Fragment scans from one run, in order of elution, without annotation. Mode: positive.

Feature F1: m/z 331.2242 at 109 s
msms <- data.frame(Mz = c(98.979, 331.227, 107.992, 229.012, 271.035, 91.022, 117.043, 313.152, 71.008, 215.019, 238.034, 177.018, 81.025, 72.981, 163.029, 149.141),
  ab = c(100, 35, 29, 19, 15, 10, 8, 8, 7, 6, 6, 6, 5, 5, 4, 4))

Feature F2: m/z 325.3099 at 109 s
msms <- data.frame(Mz = c(57.010, 83.047, 85.048, 135.085, 307.091, 68.997, 71.036, 86.107, 115.048, 227.183, 90.867, 122.887, 100.967, 175.023, 59.000, 182.985, 109.118, 271.335, 143.114, 297.084, 121.031, 232.986, 88.101, 161.120, 137.037, 195.013, 279.330, 167.115),
  ab = c(100, 65, 49, 49, 40, 39, 39, 35, 30, 29, 25, 24, 23, 21, 21, 21, 17, 17, 17, 15, 15, 15, 15, 15, 14, 14, 14, 13))

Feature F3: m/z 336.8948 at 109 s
msms <- data.frame(Mz = c(56.923, 87.009, 290.930, 247.157, 193.220, 295.306, 308.765, 305.117, 309.104, 207.234, 120.096, 142.153, 85.091, 319.216, 83.032, 248.718, 244.840, 188.024, 185.801, 201.199, 279.775, 278.920, 199.105, 215.167, 225.005, 259.227, 97.019, 127.013),
  ab = c(100, 84, 81, 81, 57, 54, 50, 49, 47, 42, 41, 39, 38, 36, 34, 33, 32, 31, 31, 30, 30, 28, 28, 27, 27, 26, 26, 24))

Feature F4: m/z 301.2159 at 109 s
msms <- data.frame(Mz = c(242.035, 282.975, 55.025, 113.105, 255.102, 216.091, 240.931, 227.038, 126.152, 57.075, 211.056, 222.981, 110.906, 133.001, 260.232, 68.955, 112.123, 213.145, 230.989, 264.903, 259.845, 245.252, 82.961, 175.978, 85.066, 160.084, 285.149, 191.075),
  ab = c(100, 66, 52, 49, 46, 33, 31, 30, 26, 25, 25, 25, 22, 22, 20, 20, 20, 19, 19, 18, 17, 17, 16, 16, 13, 13, 13, 13))

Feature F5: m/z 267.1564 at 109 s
msms <- data.frame(Mz = c(56.938, 249.118, 98.964, 231.038, 109.108, 84.908, 68.934, 71.043, 95.042, 159.046, 189.128, 151.125, 221.167, 243.941, 147.064, 93.047, 193.129, 209.113, 122.993, 105.032, 125.060, 149.094, 121.044, 82.979, 97.059, 160.962, 133.046, 226.091),
  ab = c(100, 62, 50, 46, 45, 40, 39, 37, 33, 29, 28, 27, 27, 27, 25, 24, 24, 21, 21, 20, 19, 19, 18, 17, 17, 16, 16, 16))

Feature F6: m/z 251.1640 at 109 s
msms <- data.frame(Mz = c(235.096, 58.934, 56.953, 100.985, 195.972, 59.972, 150.030, 223.961, 96.108, 152.198, 234.175, 163.169, 149.058, 87.030, 193.205, 122.148, 113.047, 175.052, 119.999, 208.052, 153.908, 228.935, 206.083, 89.019, 226.741, 137.129, 105.030, 98.981),
  ab = c(100, 72, 37, 26, 22, 21, 20, 16, 16, 15, 13, 12, 12, 11, 11, 10, 10, 9, 8, 8, 8, 8, 7, 7, 7, 6, 6, 6))

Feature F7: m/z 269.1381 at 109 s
msms <- data.frame(Mz = c(99.035, 56.937, 99.971, 158.119, 54.916, 71.063, 70.049, 211.206, 88.105, 196.007, 103.014, 97.014, 115.093, 144.952, 84.946, 138.107, 159.075, 251.999, 135.980, 58.088, 165.046, 234.087, 224.270, 105.001, 59.890, 80.985, 111.848, 182.009),
  ab = c(100, 60, 60, 45, 36, 24, 20, 15, 14, 14, 12, 10, 9, 9, 9, 8, 8, 8, 7, 7, 7, 6, 6, 6, 5, 5, 5, 5))

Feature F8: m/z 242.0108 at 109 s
msms <- data.frame(Mz = c(157.995, 215.977, 126.044, 86.025, 159.827, 56.937, 223.989, 200.102, 176.184, 87.907, 80.995, 109.082, 95.041, 97.074, 156.944, 116.041, 225.037, 142.135, 109.915, 133.007, 168.990, 68.924, 137.139, 198.025, 139.933, 143.020, 214.004, 121.072),
  ab = c(100, 67, 62, 55, 44, 31, 29, 24, 23, 22, 21, 17, 17, 16, 14, 14, 14, 14, 14, 13, 12, 12, 11, 11, 11, 11, 10, 10))

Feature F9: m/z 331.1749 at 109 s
msms <- data.frame(Mz = c(98.929, 108.041, 331.170, 91.033, 270.998, 229.114, 215.082, 72.997, 54.922, 100.980, 313.335, 83.056, 81.012, 238.038, 92.909),
  ab = c(100, 48, 34, 15, 14, 12, 8, 7, 7, 6, 6, 6, 5, 5, 4))

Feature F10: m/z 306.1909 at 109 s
msms <- data.frame(Mz = c(99.032, 306.195, 288.338, 72.946, 110.989, 107.069, 94.966, 215.218, 227.087, 164.892, 82.988, 287.970, 152.106, 54.940, 113.006, 87.984, 187.000, 250.141, 163.876, 217.234, 135.018),
  ab = c(100, 17, 15, 12, 8, 7, 7, 7, 7, 6, 6, 6, 6, 5, 5, 5, 5, 5, 5, 5, 5))

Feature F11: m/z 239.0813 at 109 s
msms <- data.frame(Mz = c(221.033, 91.042, 89.033, 105.010, 123.014, 72.968, 56.965, 109.104, 95.132, 59.002, 68.963, 54.911, 136.991, 121.143, 161.116, 133.047, 71.024, 164.988, 149.090, 178.844, 81.003, 162.892, 182.948, 203.237, 175.014, 42.915, 83.042, 216.194),
  ab = c(100, 67, 47, 39, 34, 25, 23, 18, 17, 13, 13, 12, 12, 11, 10, 10, 9, 8, 8, 8, 7, 7, 6, 6, 6, 6, 5, 5))

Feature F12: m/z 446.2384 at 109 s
msms <- data.frame(Mz = c(149.000, 361.012, 71.030, 98.959, 85.112, 343.222, 91.100, 166.964, 72.987, 56.958, 359.035, 150.942, 359.831, 225.009, 340.749),
  ab = c(100, 52, 21, 17, 16, 15, 14, 14, 13, 13, 8, 6, 5, 5, 4))

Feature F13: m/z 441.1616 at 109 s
msms <- data.frame(Mz = c(99.023, 353.036, 117.073, 366.012, 336.149, 412.940, 175.059, 220.936, 388.994, 379.201, 164.062, 284.189, 215.914, 352.207, 254.028, 357.040, 300.854, 262.147, 277.285, 150.190, 424.130, 204.118, 212.026, 331.153, 421.798, 342.991, 247.081, 331.892),
  ab = c(100, 28, 17, 13, 12, 12, 11, 10, 9, 9, 9, 9, 9, 7, 7, 7, 6, 6, 6, 6, 6, 6, 6, 6, 6, 5, 5, 5))

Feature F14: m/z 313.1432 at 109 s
msms <- data.frame(Mz = c(91.047, 226.059, 139.096, 54.941, 203.104, 149.028, 92.031, 81.028, 121.066, 149.991, 56.975, 150.918, 225.128, 82.004, 96.979, 71.072, 185.080, 227.052, 297.078, 129.088, 95.021, 99.120, 109.019, 99.906, 111.056, 107.029, 73.010, 105.010),
  ab = c(100, 87, 86, 85, 69, 60, 57, 41, 41, 32, 30, 28, 27, 25, 23, 22, 21, 20, 13, 11, 11, 9, 8, 8, 8, 8, 7, 7))

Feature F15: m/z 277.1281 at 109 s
msms <- data.frame(Mz = c(235.173, 157.106, 159.164, 56.966, 217.252, 161.041, 221.029, 170.968, 123.001, 99.096, 231.046, 203.009, 109.077, 81.053, 121.052, 105.052, 68.967, 193.145, 183.175, 149.019, 219.043, 133.170, 134.940, 178.975, 82.979, 163.212, 172.993, 240.963),
  ab = c(100, 64, 40, 29, 28, 23, 22, 19, 16, 14, 13, 11, 11, 11, 10, 10, 10, 9, 9, 8, 8, 8, 8, 7, 7, 6, 6, 6))

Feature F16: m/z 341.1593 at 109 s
msms <- data.frame(Mz = c(163.039, 73.033, 220.086, 91.011, 104.968, 202.117, 326.985, 324.973, 99.060, 92.987, 273.219, 56.977, 68.978, 71.071, 177.006, 115.016, 146.950, 94.991, 327.336, 195.197, 290.317, 239.952, 315.198, 101.060, 92.103, 161.078, 236.911, 108.943),
  ab = c(100, 76, 71, 70, 69, 34, 31, 28, 20, 20, 15, 14, 13, 12, 12, 12, 12, 11, 11, 11, 10, 10, 10, 10, 10, 10, 9, 9))

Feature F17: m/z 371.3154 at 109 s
msms <- data.frame(Mz = c(287.035, 91.054, 72.946, 285.020, 128.901, 357.083, 149.042, 301.002, 111.040, 147.052, 75.014, 355.152, 101.080, 187.073, 270.914, 93.012, 70.981, 130.033, 57.015, 111.983, 168.974, 226.909, 166.956, 354.790, 91.902, 102.017, 172.908, 95.117),
  ab = c(100, 91, 67, 60, 53, 49, 28, 27, 23, 21, 20, 19, 18, 17, 16, 15, 14, 13, 13, 12, 11, 11, 10, 10, 10, 9, 8, 8))

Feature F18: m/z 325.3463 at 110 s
msms <- data.frame(Mz = c(56.980, 86.038, 97.132, 68.960, 307.200, 95.079, 91.066, 70.992, 133.114, 124.989, 173.014, 185.006, 199.114, 251.259, 109.079, 217.207, 121.149, 138.925, 233.233, 126.983, 153.048, 268.873, 281.330, 101.061, 181.139, 220.952, 260.982, 183.142),
  ab = c(100, 92, 85, 70, 51, 37, 35, 31, 31, 27, 25, 24, 23, 23, 22, 22, 22, 21, 20, 19, 19, 19, 19, 18, 18, 17, 17, 16))

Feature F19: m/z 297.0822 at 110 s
msms <- data.frame(Mz = c(228.044, 227.049, 226.067, 55.006, 182.006, 229.880, 56.956, 90.908, 282.149, 98.973, 85.035, 73.054, 172.879, 203.026, 194.872, 237.933, 268.000, 126.899, 146.927, 280.124, 284.104, 75.038, 72.052, 80.944, 232.040, 121.112, 221.092, 182.935),
  ab = c(100, 98, 62, 46, 40, 40, 35, 34, 30, 29, 21, 20, 20, 18, 17, 16, 16, 16, 14, 13, 13, 13, 12, 12, 12, 12, 12, 12))

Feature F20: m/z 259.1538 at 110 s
msms <- data.frame(Mz = c(215.134, 158.929, 166.956, 212.965, 129.117, 57.022, 111.068, 241.096, 184.947, 197.043, 170.962, 175.072, 55.038, 85.988, 217.187, 99.023, 101.070, 143.147, 149.190, 69.006, 121.152, 225.944, 169.139, 201.044, 183.197, 154.817, 179.971, 70.956),
  ab = c(100, 90, 55, 54, 50, 38, 38, 37, 33, 29, 24, 24, 23, 23, 22, 22, 18, 16, 16, 16, 15, 15, 14, 14, 14, 14, 14, 13))

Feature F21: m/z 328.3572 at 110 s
msms <- data.frame(Mz = c(239.135, 221.025, 225.141, 224.806, 57.069, 73.100, 99.018, 69.010, 70.908, 234.155, 80.994, 215.896, 91.022, 154.030, 111.045, 227.157, 143.114, 83.051, 165.064, 153.034, 233.194),
  ab = c(100, 79, 28, 20, 19, 11, 9, 9, 8, 8, 7, 7, 6, 6, 6, 5, 5, 5, 5, 4, 4))

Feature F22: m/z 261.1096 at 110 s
msms <- data.frame(Mz = c(149.147, 57.027, 159.836, 203.122, 244.024, 218.876, 147.017, 113.063, 114.024, 243.286, 133.149, 232.293, 161.924, 107.070, 123.118, 145.160, 81.068, 69.056, 172.040, 215.761, 97.047, 233.183, 225.085, 59.016, 118.983, 191.193, 160.904, 214.980),
  ab = c(100, 67, 65, 54, 48, 47, 41, 40, 38, 37, 35, 30, 30, 29, 29, 28, 27, 27, 26, 24, 23, 23, 22, 21, 20, 20, 19, 18))

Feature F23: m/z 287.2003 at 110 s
msms <- data.frame(Mz = c(99.064, 111.101, 68.968, 161.960, 269.045, 163.048, 217.928, 62.929, 73.009, 124.878, 220.065, 160.833, 171.044, 135.069, 158.990, 116.999, 121.092, 95.053, 245.033, 173.043, 241.133, 177.114, 185.081, 147.071, 57.015, 83.001, 182.105, 187.089),
  ab = c(100, 50, 44, 37, 37, 24, 23, 21, 19, 18, 17, 15, 15, 14, 13, 13, 12, 12, 11, 11, 10, 10, 10, 10, 9, 9, 9, 9))

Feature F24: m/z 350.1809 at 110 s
msms <- data.frame(Mz = c(229.859, 99.041, 147.078, 113.027, 57.087, 171.044, 142.967, 229.126, 247.986, 250.190, 205.015, 230.293, 303.979, 101.068, 150.058, 134.983, 70.954, 197.963, 258.049, 268.749, 209.228, 59.024, 148.040, 158.874, 129.043, 97.132, 99.866, 228.811),
  ab = c(100, 68, 61, 42, 38, 37, 32, 29, 29, 25, 25, 24, 22, 21, 20, 20, 18, 18, 18, 17, 16, 16, 15, 14, 14, 13, 13, 12))

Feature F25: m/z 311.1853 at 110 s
msms <- data.frame(Mz = c(239.036, 221.082, 225.084, 72.999, 91.012, 311.186, 56.963, 227.015, 83.011, 293.176, 223.020),
  ab = c(100, 84, 35, 22, 18, 14, 10, 7, 5, 5, 4))

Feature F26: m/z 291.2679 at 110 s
msms <- data.frame(Mz = c(98.982, 86.944, 271.923, 164.944, 54.942, 243.924, 123.096, 237.164, 202.095, 111.067, 176.997, 145.032, 117.887, 109.111, 127.122, 57.889, 84.898, 219.016, 145.942, 57.017, 121.098, 191.998, 55.949, 70.004, 157.039, 114.916, 175.903, 108.043),
  ab = c(100, 25, 22, 21, 21, 20, 20, 18, 18, 17, 17, 17, 16, 16, 16, 16, 14, 13, 13, 12, 12, 11, 11, 11, 10, 9, 9, 9))

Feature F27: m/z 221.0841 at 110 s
msms <- data.frame(Mz = c(148.974, 91.019, 72.995, 177.067, 75.058, 93.106, 208.947),
  ab = c(100, 17, 14, 7, 6, 6, 4))

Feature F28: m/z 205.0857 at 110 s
msms <- data.frame(Mz = c(54.996, 149.935, 177.895, 191.215, 86.054, 119.100, 136.066, 149.146, 188.119, 145.987, 56.969, 123.967, 100.063, 121.045, 135.122, 163.983, 132.934, 159.988, 147.892, 114.889, 44.994, 88.081, 160.990, 81.070, 167.853, 83.007, 125.895, 139.003),
  ab = c(100, 96, 90, 68, 63, 62, 52, 51, 51, 48, 48, 43, 43, 36, 36, 34, 30, 28, 27, 27, 26, 26, 25, 25, 22, 22, 21, 21))

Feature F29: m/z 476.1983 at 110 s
msms <- data.frame(Mz = c(302.075, 371.983, 227.090, 241.160, 223.069, 301.013, 226.105, 300.093, 166.949, 225.038, 297.284, 150.980, 148.999, 221.042, 239.096, 296.054, 227.987, 242.016, 239.949, 224.163, 222.001, 298.035, 296.957, 91.069, 370.420, 225.755, 167.898, 149.913),
  ab = c(100, 87, 74, 69, 64, 62, 61, 61, 58, 45, 45, 41, 39, 38, 37, 37, 36, 35, 35, 33, 32, 31, 30, 27, 26, 25, 24, 24))

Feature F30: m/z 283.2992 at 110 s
msms <- data.frame(Mz = c(142.077, 88.019, 54.904),
  ab = c(100, 38, 11))

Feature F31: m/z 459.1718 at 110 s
msms <- data.frame(Mz = c(226.097, 225.082, 240.009, 238.978, 222.104, 166.957, 300.044, 148.972, 168.062, 72.961, 221.079, 296.229, 298.910, 149.988, 295.060, 299.248, 119.054, 227.790, 370.143, 281.921, 226.874, 284.918, 356.012, 90.975, 211.125, 313.131, 280.993, 74.055),
  ab = c(100, 85, 82, 76, 75, 72, 71, 68, 47, 45, 45, 42, 37, 34, 34, 30, 19, 18, 16, 16, 13, 13, 13, 12, 11, 9, 9, 8))

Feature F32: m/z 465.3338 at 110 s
msms <- data.frame(Mz = c(362.020, 465.329, 360.935, 431.992, 342.079, 360.019, 343.928, 73.021, 169.836, 223.929, 447.907, 225.002, 172.057, 337.206, 238.827, 345.207, 447.442, 342.908, 286.220, 197.144, 358.928, 148.904, 219.159, 222.959, 151.100, 141.100, 402.974, 300.102),
  ab = c(100, 83, 65, 47, 31, 24, 22, 17, 16, 16, 14, 13, 11, 11, 10, 10, 9, 9, 8, 8, 8, 8, 7, 7, 6, 6, 6, 6))

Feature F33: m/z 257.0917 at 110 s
msms <- data.frame(Mz = c(108.039, 136.027, 56.983, 142.081, 83.041, 95.065, 121.993, 211.043, 141.078, 183.147, 84.983, 199.078, 158.885, 69.084, 123.067, 119.088, 99.032, 229.260, 121.020, 103.025, 93.034, 133.136, 193.042, 131.090, 197.034, 239.265, 144.106, 54.990),
  ab = c(100, 70, 65, 33, 26, 24, 24, 23, 19, 19, 18, 17, 17, 15, 14, 11, 11, 11, 10, 10, 9, 8, 8, 8, 8, 8, 7, 7))

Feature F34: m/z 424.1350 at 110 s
msms <- data.frame(Mz = c(99.007, 57.003, 388.345, 239.123, 165.963, 248.779, 135.867),
  ab = c(100, 10, 6, 5, 5, 4, 4))

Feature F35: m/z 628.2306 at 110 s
msms <- data.frame(Mz = c(223.105, 240.058, 301.023, 226.929, 296.095, 298.045, 239.172, 221.040, 225.184, 302.091, 372.061, 371.234, 610.009, 299.031, 373.007, 224.807, 241.023, 297.038, 355.038, 169.155, 102.075, 230.991, 302.851, 228.032, 223.878, 268.789, 243.005, 241.998),
  ab = c(100, 67, 66, 65, 57, 55, 52, 50, 50, 45, 37, 36, 35, 35, 34, 32, 31, 31, 30, 29, 29, 28, 28, 23, 22, 22, 22, 21))

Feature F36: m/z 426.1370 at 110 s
msms <- data.frame(Mz = c(203.113, 139.108, 185.181, 71.026, 121.113, 57.031),
  ab = c(100, 31, 30, 13, 12, 9))

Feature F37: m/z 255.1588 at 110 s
msms <- data.frame(Mz = c(56.953, 68.976, 97.025, 134.995, 199.155, 114.060, 54.998, 95.081, 82.968, 108.989, 81.103, 211.068, 124.958, 237.160, 107.077, 93.052, 195.119, 137.049, 181.203, 123.098, 85.093, 179.123, 163.154, 113.063, 111.043, 99.026, 87.972, 159.037),
  ab = c(100, 71, 45, 36, 36, 36, 34, 32, 31, 29, 26, 25, 25, 22, 21, 21, 21, 20, 20, 20, 19, 18, 18, 17, 16, 16, 16, 15))

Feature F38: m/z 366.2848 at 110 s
msms <- data.frame(Mz = c(56.913, 101.069, 59.001, 115.032, 283.969, 335.010, 99.994, 137.961, 117.157, 230.976, 259.157, 235.101, 348.166, 264.002, 312.833, 113.906, 202.938, 175.082, 190.023, 71.028, 87.074, 156.893, 334.388, 150.047, 99.132, 328.985, 164.062, 260.987),
  ab = c(100, 95, 71, 42, 23, 20, 18, 18, 16, 16, 15, 15, 15, 14, 13, 13, 13, 13, 12, 12, 11, 11, 11, 11, 11, 11, 10, 10))

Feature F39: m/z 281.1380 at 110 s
msms <- data.frame(Mz = c(267.023, 56.932, 73.019, 265.015, 68.945, 149.084, 151.040, 91.018, 123.042, 150.028, 81.061, 109.119, 193.240, 135.085, 97.056, 221.028, 164.957, 147.026, 83.057, 71.018, 137.044, 120.892, 263.061, 111.067, 179.071, 268.965, 223.277, 92.978),
  ab = c(100, 89, 68, 64, 45, 43, 40, 34, 27, 27, 23, 20, 19, 18, 17, 16, 16, 16, 16, 14, 13, 13, 13, 12, 11, 11, 10, 10))

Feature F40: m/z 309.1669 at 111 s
msms <- data.frame(Mz = c(58.955, 57.000, 123.115, 116.989),
  ab = c(100, 16, 13, 6))

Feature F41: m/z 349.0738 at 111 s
msms <- data.frame(Mz = c(147.044, 229.032, 148.992, 331.094, 57.000, 261.154, 231.164, 137.023, 251.075, 254.999, 58.931, 160.884, 109.023, 134.985, 80.988, 277.062, 262.172, 217.042, 113.068),
  ab = c(100, 56, 24, 16, 11, 9, 8, 8, 8, 7, 6, 6, 6, 6, 5, 5, 5, 5, 4))

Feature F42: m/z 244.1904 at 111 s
msms <- data.frame(Mz = c(162.961, 204.040, 222.030, 99.009, 160.856, 217.075, 145.006, 54.969, 84.099, 55.921, 176.970, 178.890, 132.964, 218.772, 86.108, 146.971, 139.979, 148.885, 227.111, 120.948, 181.063, 156.962, 123.083, 92.858, 97.028, 159.021, 187.080, 199.041),
  ab = c(100, 67, 62, 57, 54, 41, 36, 35, 30, 25, 21, 19, 16, 13, 12, 12, 11, 11, 10, 10, 10, 10, 9, 9, 9, 9, 8, 8))

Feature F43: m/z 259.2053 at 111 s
msms <- data.frame(Mz = c(215.049, 158.894, 212.993, 128.990, 241.010, 98.990, 156.890, 101.060, 111.027, 161.033, 54.946, 182.876, 56.973, 94.969, 201.104, 217.032, 147.061, 114.944, 68.990, 107.026, 196.791, 121.094, 188.946, 185.054, 167.009, 187.149, 177.176, 104.961),
  ab = c(100, 71, 70, 61, 56, 42, 38, 33, 33, 33, 30, 29, 27, 24, 24, 23, 23, 22, 21, 21, 21, 20, 19, 18, 17, 16, 16, 16))

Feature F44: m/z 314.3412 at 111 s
msms <- data.frame(Mz = c(225.061, 91.062, 54.905, 92.094, 81.093, 149.005, 149.928, 99.065, 79.020),
  ab = c(100, 92, 80, 59, 51, 39, 30, 12, 4))

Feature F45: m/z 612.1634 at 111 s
msms <- data.frame(Mz = c(357.020, 355.041, 356.134, 299.036, 73.009, 374.888, 301.004, 239.216, 241.132, 221.063, 287.185, 149.055, 240.018, 491.124, 416.822, 268.899, 296.828, 225.091, 419.719, 247.190, 300.283, 285.888, 282.114, 271.099, 284.970, 238.827, 281.164, 317.378),
  ab = c(100, 51, 29, 18, 14, 13, 12, 12, 10, 9, 8, 7, 7, 6, 6, 5, 5, 5, 5, 5, 5, 5, 5, 4, 4, 4, 4, 4))

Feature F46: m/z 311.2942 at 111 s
msms <- data.frame(Mz = c(238.976, 221.127, 225.064, 72.986, 91.049, 56.983, 68.995, 109.113, 237.258, 71.072, 85.030, 83.064, 227.216),
  ab = c(100, 81, 44, 19, 14, 10, 5, 5, 5, 5, 4, 4, 4))

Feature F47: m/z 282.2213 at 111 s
msms <- data.frame(Mz = c(197.100, 56.936, 268.039, 152.112, 265.814, 115.123, 83.089, 72.953, 54.922, 210.155, 199.831, 73.942, 254.199, 240.794, 258.837, 171.852, 264.082, 59.016, 214.211, 164.949, 87.113, 226.256, 121.949, 95.044, 213.077, 91.016, 119.146, 159.175),
  ab = c(100, 59, 54, 41, 33, 23, 22, 20, 20, 19, 17, 16, 15, 15, 14, 14, 14, 13, 13, 13, 13, 12, 12, 12, 11, 11, 11, 11))

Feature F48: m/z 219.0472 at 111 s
msms <- data.frame(Mz = c(91.098, 72.970, 204.021, 92.074, 74.039, 86.912, 139.913, 180.123, 176.161, 147.917, 208.143, 95.000),
  ab = c(100, 87, 58, 49, 49, 10, 7, 6, 5, 4, 4, 4))

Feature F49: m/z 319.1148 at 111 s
msms <- data.frame(Mz = c(98.940, 301.114, 120.917, 137.033, 150.962, 221.173, 263.053, 74.895, 255.227, 133.022, 113.026, 105.028, 91.043, 89.106, 224.995, 80.995, 123.045, 114.057, 261.155, 196.171, 79.043, 191.043, 259.268, 273.098, 224.076, 142.003, 205.002, 291.264),
  ab = c(100, 23, 20, 14, 13, 12, 11, 10, 10, 10, 9, 9, 9, 9, 9, 8, 8, 8, 8, 7, 7, 7, 6, 6, 6, 5, 5, 5))

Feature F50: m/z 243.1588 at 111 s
msms <- data.frame(Mz = c(54.944, 113.030, 56.988, 81.032, 201.190, 202.097, 102.060, 183.196, 169.125, 95.033, 68.981, 189.099, 145.183, 155.064, 198.984, 165.054, 87.999, 67.066, 99.928, 217.030, 136.970, 99.059, 171.041, 172.959, 142.101, 196.902, 187.009, 121.142),
  ab = c(100, 75, 39, 34, 25, 24, 23, 22, 18, 16, 16, 16, 16, 16, 15, 14, 14, 13, 13, 13, 13, 12, 12, 12, 12, 12, 12, 12))

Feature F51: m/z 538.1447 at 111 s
msms <- data.frame(Mz = c(301.017, 299.056, 417.030, 300.322, 148.936, 223.023, 299.907, 505.197, 346.721, 149.967, 166.988, 415.002, 281.061, 282.786, 360.902, 72.991, 361.277, 344.992, 283.166, 346.115, 347.099, 168.891, 416.043, 151.116, 221.062, 501.923, 358.964, 90.905),
  ab = c(100, 98, 55, 31, 25, 25, 21, 21, 16, 15, 15, 13, 12, 12, 11, 11, 9, 8, 8, 8, 8, 6, 6, 6, 5, 5, 5, 4))

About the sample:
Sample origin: Homo sapiens
MS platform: Orbitrap Eclipse
Method: MS/MS in quadrupole linear ion trap
Material: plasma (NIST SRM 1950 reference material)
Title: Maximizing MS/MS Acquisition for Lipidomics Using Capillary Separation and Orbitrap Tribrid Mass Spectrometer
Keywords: lipidomics, nanoLC, tribrid instrument
